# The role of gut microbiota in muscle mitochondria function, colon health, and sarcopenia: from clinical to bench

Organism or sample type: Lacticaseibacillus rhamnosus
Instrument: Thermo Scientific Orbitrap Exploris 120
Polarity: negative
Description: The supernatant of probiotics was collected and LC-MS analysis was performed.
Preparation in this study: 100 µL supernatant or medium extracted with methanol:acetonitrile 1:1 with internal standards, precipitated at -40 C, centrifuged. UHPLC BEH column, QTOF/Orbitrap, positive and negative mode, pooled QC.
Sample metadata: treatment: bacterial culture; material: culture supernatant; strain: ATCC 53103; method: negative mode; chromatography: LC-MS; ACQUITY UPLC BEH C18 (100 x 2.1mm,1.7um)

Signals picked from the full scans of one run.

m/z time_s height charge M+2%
517.3 23 1.5e5 - -
562.3 23 1.1e5 - -
278.1 24 8.1e5 - -
244.1 25 1.0e6 - -
237.0 25 9.4e5 - -
114.0 25 4.3e5 - -
75.0 25 3.4e5 - -
232.0 25 8.1e5 - -
185.0 25 7.4e5 - -
258.0 25 6.8e5 - -
296.2 25 6.1e5 - -
381.1 25 4.3e5 - -
307.3 25 3.0e5 - -
277.1 26 1.4e6 - -
137.0 26 1.4e6 - -
154.0 26 1.3e6 - -
139.0 26 1.0e6 - -
173.1 26 7.2e5 - -
241.2 26 7.0e5 - -
399.2 26 6.3e5 - -
427.3 26 5.7e5 - -
160.1 26 4.4e5 - -
163.0 27 1.5e6 - -
117.0 27 1.3e6 - -
218.1 27 8.8e5 - -
357.2 27 7.4e5 1 -
110.0 27 2.5e5 - -
479.3 27 2.1e5 - -
308.1 27 2.1e5 - -
211.1 27 1.4e6 - -
309.1 27 8.5e5 - -
202.0 27 7.6e5 - -
178.1 27 6.8e5 - -
265.0 27 5.6e5 - -
400.1 27 3.8e5 - -
307.1 27 3.0e5 - -
322.1 27 2.4e5 - -
334.1 27 1.9e5 - -
364.2 27 1.3e5 - -
179.0 28 1.5e6 - -
